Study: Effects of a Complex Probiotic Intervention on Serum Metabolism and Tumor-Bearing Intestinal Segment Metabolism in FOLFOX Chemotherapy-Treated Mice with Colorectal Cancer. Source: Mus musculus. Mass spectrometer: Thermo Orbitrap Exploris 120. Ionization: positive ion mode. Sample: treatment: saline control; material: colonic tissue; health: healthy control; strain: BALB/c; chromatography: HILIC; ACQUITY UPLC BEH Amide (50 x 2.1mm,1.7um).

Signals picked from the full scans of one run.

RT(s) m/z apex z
162 276.180 3.3e6 1
162 147.117 3.6e5 -
162 265.077 2.1e5 -
162 239.103 2.0e6 1
162 199.999 5.7e5 -
162 199.101 3.0e5 -
163 152.054 2.0e6 -
163 230.139 1.3e6 -
163 337.056 8.3e5 -
163 384.068 7.6e5 -
163 248.026 7.2e5 -
163 321.079 7.0e5 -
163 322.055 5.3e5 -
163 343.060 5.1e5 -
163 194.022 4.6e5 -
163 470.129 4.3e5 -
163 359.037 4.1e5 -
163 257.005 3.1e5 -
163 270.058 3.1e5 -
163 107.967 3.0e5 -
163 235.023 2.9e5 -
163 150.066 2.8e5 -
163 191.081 2.6e5 -
163 314.009 2.6e5 -
163 272.982 2.5e5 -
163 213.054 2.4e5 -
163 182.075 2.2e5 -
163 291.070 2.2e5 -
163 150.064 2.1e5 -
163 283.021 2.1e5 -
163 185.021 1.8e5 -
163 444.014 1.8e5 -
164 151.061 2.6e6 1
164 232.049 2.0e6 1
164 104.053 1.7e6 -
164 240.120 1.6e6 -
164 254.031 1.3e6 1
164 166.051 1.2e6 -
164 159.065 7.3e5 -
164 98.975 6.3e5 -
164 307.044 5.0e5 -
164 85.028 4.9e5 -
164 85.030 4.5e5 -
164 177.134 4.5e5 -
164 229.032 4.4e5 -
164 176.139 4.3e5 -
164 247.176 3.9e5 -
164 1089.173 3.4e5 -
164 321.238 3.0e5 -
164 406.050 2.9e5 -
164 125.025 2.9e5 -
164 144.032 2.8e5 -
164 102.055 2.7e5 -
164 268.113 2.6e5 -
164 345.250 2.4e5 -
164 117.048 2.4e5 -
164 422.023 2.3e5 -
164 352.010 2.2e5 -
164 272.954 2.0e5 -
164 285.982 1.9e5 -
164 263.074 1.9e5 -
164 167.048 1.9e6 1
164 173.071 1.8e6 1
164 260.160 1.8e6 1
164 158.012 1.1e6 -
164 184.003 8.6e5 -
164 168.025 5.5e5 -
164 279.038 3.6e5 -
164 286.107 3.3e5 -
164 247.004 2.4e5 -
164 150.077 2.3e5 -
164 298.116 2.0e5 -
164 142.976 2.0e5 -
164 256.979 1.9e5 -
164 97.991 1.9e5 -
165 142.035 1.8e6 -
165 190.097 1.1e6 1
165 199.001 1.0e6 -
165 161.071 1.0e6 -
165 200.023 9.0e5 1
165 175.108 8.9e5 -
165 189.123 8.4e5 -
165 263.061 4.2e5 -
165 136.061 3.5e5 -
165 183.055 2.7e5 -
165 222.005 2.0e5 -
165 292.060 2.0e5 -
166 124.024 2.1e6 1
166 127.098 1.5e6 1
166 202.118 1.1e6 1
166 89.034 1.1e6 -
166 184.045 6.2e5 -
166 210.089 5.0e5 -
166 200.996 3.7e5 -
166 154.134 2.6e5 -
166 297.991 2.6e5 -
166 89.071 2.6e5 -
166 145.108 2.5e5 -
166 241.050 2.3e5 -
166 332.052 2.2e5 -
166 146.165 2.6e6 -
166 189.018 1.4e6 1
166 142.134 7.8e5 -
166 215.139 7.2e5 -
166 122.081 5.8e5 -
166 137.046 3.2e5 -
166 298.097 2.6e5 -
166 102.128 2.4e5 -
166 165.065 2.2e5 -
166 203.150 2.2e5 -
166 163.050 2.2e5 -
166 103.123 2.2e5 -
166 186.112 2.0e5 -
166 405.159 1.9e5 -
166 138.041 1.9e5 -
166 157.083 1.9e5 -
166 377.196 1.9e5 -
167 168.090 2.8e6 -
167 256.094 2.0e6 1
167 230.044 1.2e6 -
167 99.092 9.5e5 -
167 112.050 5.6e5 -
167 117.102 5.1e5 -
167 130.050 4.9e5 -
167 238.095 3.7e5 -
167 400.015 3.6e5 -
167 125.107 3.4e5 -
167 111.055 3.0e5 -
167 84.044 2.6e5 -
167 223.006 2.1e5 -
167 232.041 1.9e5 -
167 145.133 1.8e5 -
168 350.218 2.9e6 1
168 395.024 1.7e6 -
168 184.073 1.1e6 -
168 246.133 9.2e5 -
168 171.076 8.8e5 -
168 297.121 8.0e5 -
168 270.010 7.6e5 -
168 286.176 6.4e5 -
168 205.118 6.1e5 -
168 645.053 5.3e5 -
168 575.556 5.0e5 -
168 457.532 4.7e5 2
168 395.525 3.4e5 -
168 156.077 3.2e5 -
168 887.093 3.0e5 1
168 832.575 2.8e5 -
168 583.545 2.6e5 -
168 700.073 2.5e5 -
168 895.081 2.2e5 -
168 157.097 2.1e5 -
168 1012.110 1.9e5 -
168 312.191 1.9e5 -
168 211.071 1.8e5 -
168 1018.150 3.0e6 1
168 697.100 2.2e6 1
168 893.136 2.2e6 1
168 768.121 2.1e6 1
168 830.628 1.7e6 1
168 127.021 1.5e6 -
168 108.011 1.5e6 -
168 246.144 1.4e6 -
168 822.115 1.4e6 1
168 1143.165 1.3e6 1
168 955.643 1.1e6 1
168 884.622 1.1e6 1
168 148.004 1.1e6 -
168 113.000 9.7e5 -
168 768.622 7.9e5 1
168 697.601 7.8e5 -
168 1080.658 7.7e5 2
168 242.078 7.3e5 -
168 127.019 7.2e5 -
168 947.130 6.5e5 1
168 643.106 6.5e5 -
168 831.129 6.4e5 1
168 630.073 5.9e5 -
168 893.636 5.8e5 -
168 1010.636 5.8e5 -
168 812.109 5.1e5 -
168 163.978 5.1e5 -
168 393.077 5.1e5 -
168 228.109 5.1e5 -
168 705.614 5.1e5 -
168 1009.637 5.0e5 -
168 1018.651 4.9e5 -
168 813.602 4.3e5 2
168 505.057 4.3e5 -
168 957.142 4.3e5 2
168 637.066 4.3e5 2
168 956.145 4.2e5 -
168 707.562 3.9e5 -
168 770.068 3.4e5 -
168 708.560 3.3e5 -
168 886.122 3.2e5 -
168 83.455 3.2e5 -
168 823.615 3.1e5 -
168 689.090 3.1e5 -
168 145.044 2.1e5 -
168 949.606 2.0e5 -
169 562.080 1.3e6 -
169 312.051 9.2e5 -
169 687.095 7.8e5 -
169 437.066 5.7e5 -
169 190.082 4.7e5 -
169 322.106 4.3e5 -
169 300.191 3.3e5 -
169 638.064 3.1e5 -
169 575.058 2.9e5 -
169 824.587 2.8e5 2
169 243.133 2.6e5 -
169 957.588 2.1e5 -
170 168.043 1.3e6 -
170 699.574 6.6e5 -
170 207.080 6.5e5 -
170 148.060 6.4e5 -
170 332.517 3.7e5 -
170 762.582 2.3e5 -
170 209.018 2.2e5 -
170 583.047 2.0e5 -
170 387.036 2.9e6 2
170 274.165 1.3e6 1
170 388.034 1.3e6 2
170 127.123 9.7e5 -
170 160.097 6.6e5 -
170 84.081 5.8e5 -
170 520.039 4.6e5 2
170 396.023 4.5e5 -
170 320.091 3.6e5 -
170 294.090 3.6e5 -
170 168.065 3.4e5 -
170 152.070 3.4e5 -
170 207.028 3.0e5 -
170 626.313 2.6e5 -
171 314.136 2.2e6 1
171 413.997 1.7e6 1
171 773.076 1.7e6 1
171 398.020 1.2e6 1
171 276.101 1.2e6 -
171 246.022 1.1e6 -
171 314.032 9.5e5 -
171 648.058 9.2e5 1
171 398.203 8.4e5 -
171 148.097 8.3e5 -
171 539.021 8.2e5 -
171 664.031 4.7e5 -
171 789.047 4.1e5 -
171 87.055 3.5e5 -
171 898.085 3.1e5 1
171 718.552 2.9e5 1
171 710.565 2.7e5 -
171 656.043 2.6e5 1
171 914.060 2.4e5 -
171 593.535 2.4e5 -
171 541.018 2.3e5 -
171 291.016 2.3e5 -
171 524.035 2.1e5 -
171 586.549 1.8e5 -
172 146.165 3.2e6 1
172 493.130 2.5e6 1
172 243.101 2.0e6 1
172 523.048 1.6e6 1
172 398.033 1.4e6 1
172 114.066 1.3e6 -
172 618.145 9.6e5 -
172 89.107 9.4e5 -
172 743.159 7.1e5 -
172 325.162 5.7e5 -
172 273.006 5.6e5 1
172 202.107 3.6e5 -
172 585.552 2.8e5 -
172 765.142 2.6e5 -
172 175.119 2.3e6 -
172 204.995 1.7e6 -
172 143.118 1.5e6 -
172 330.010 1.2e6 -
172 265.070 7.9e5 1
172 288.983 7.5e5 -
172 147.113 4.4e5 -
172 200.077 3.9e5 -
172 126.091 3.4e5 -
172 390.085 2.7e5 -
172 241.103 2.6e5 -
172 176.164 2.4e5 -
172 101.071 2.1e5 -
172 326.207 2.1e5 -
172 686.010 1.8e5 -
172 811.025 1.8e5 -
173 269.161 1.6e6 1
173 120.048 1.0e6 -
173 352.123 4.6e5 -
173 310.965 4.2e5 -
173 102.037 4.0e5 -
173 219.097 3.5e5 -
173 274.274 3.3e5 -
173 290.134 2.8e5 -
173 222.059 2.3e5 -
173 287.052 1.9e5 -
174 112.087 2.1e6 -
174 124.024 1.7e6 -
174 74.096 1.2e6 -
174 200.023 8.2e5 -
174 371.229 5.4e5 -
174 278.117 3.5e5 -
174 242.150 3.2e5 -
174 420.017 3.1e5 -
174 420.000 2.6e5 -
174 263.074 2.5e5 -
174 435.976 2.4e5 -
174 294.988 2.3e5 -
174 295.000 2.3e5 -
174 334.113 1.8e5 -
174 83.060 1.6e6 -
174 232.154 6.9e5 -
174 223.031 5.3e5 -
174 274.187 4.7e5 -
174 97.076 4.7e5 -
174 88.112 3.9e5 -
174 371.265 2.7e5 -
174 245.972 2.6e5 -
174 229.994 2.3e5 -
174 98.071 1.9e5 -
175 119.118 2.4e6 -
175 188.175 2.0e6 1
175 162.112 1.3e6 -
175 169.986 1.0e6 -
175 106.086 9.8e5 -
175 188.128 8.5e5 -
175 299.118 7.8e5 -
175 419.107 6.9e5 -
175 136.076 6.8e5 1
175 329.065 6.7e5 1
175 147.044 5.0e5 -
175 164.109 4.9e5 -
175 192.123 4.8e5 -
175 264.071 4.6e5 -
175 316.186 4.5e5 -
175 433.248 4.2e5 -
175 345.043 4.1e5 -
175 101.107 3.9e5 -
175 228.098 3.9e5 -
175 123.044 2.9e5 -
175 225.207 2.8e5 -
175 174.112 2.6e5 -
175 286.053 2.4e5 -
175 186.076 2.3e5 -
175 280.049 2.1e5 -
175 129.102 2.0e5 -
176 141.066 1.1e6 -
176 309.138 7.9e5 1
176 180.102 5.6e5 -
176 184.003 4.2e5 -
176 168.025 2.6e5 -
176 170.063 2.1e5 -
176 276.180 2.5e6 -
176 318.191 1.1e6 -
176 171.149 8.0e5 -
176 315.092 5.6e5 -
176 299.069 5.2e5 -
176 161.128 4.0e5 -
176 307.044 3.4e5 -
176 332.956 2.9e5 -
176 256.038 2.8e5 -
177 274.049 1.3e6 -
177 313.058 1.0e6 -
177 185.960 7.6e5 -
177 85.027 5.4e5 -
177 279.032 3.7e5 -
178 226.105 3.1e6 -
178 214.039 2.4e6 -
178 85.030 2.4e6 -
178 198.061 2.3e6 -
178 85.028 1.6e6 -
178 145.049 1.6e6 -
178 239.087 1.3e6 -
178 144.102 1.0e6 -
178 158.012 8.9e5 -
178 255.065 8.7e5 -
178 117.068 8.2e5 -
178 329.032 8.0e5 -
178 100.113 7.6e5 -
178 216.072 6.7e5 -
178 406.139 6.5e5 -
178 286.114 4.8e5 -
178 71.068 4.8e5 -
178 323.039 2.1e6 -
178 307.065 1.0e6 -
178 237.181 6.7e5 -
178 184.090 2.8e5 -
179 201.934 7.7e5 -
179 75.055 2.6e5 -
180 278.951 2.9e6 1
180 160.901 2.6e6 -
180 120.966 3.3e5 -
180 203.175 3.1e6 -
180 140.047 2.4e6 -
180 218.943 2.3e6 -
180 294.929 2.0e6 -
180 119.118 1.8e6 -
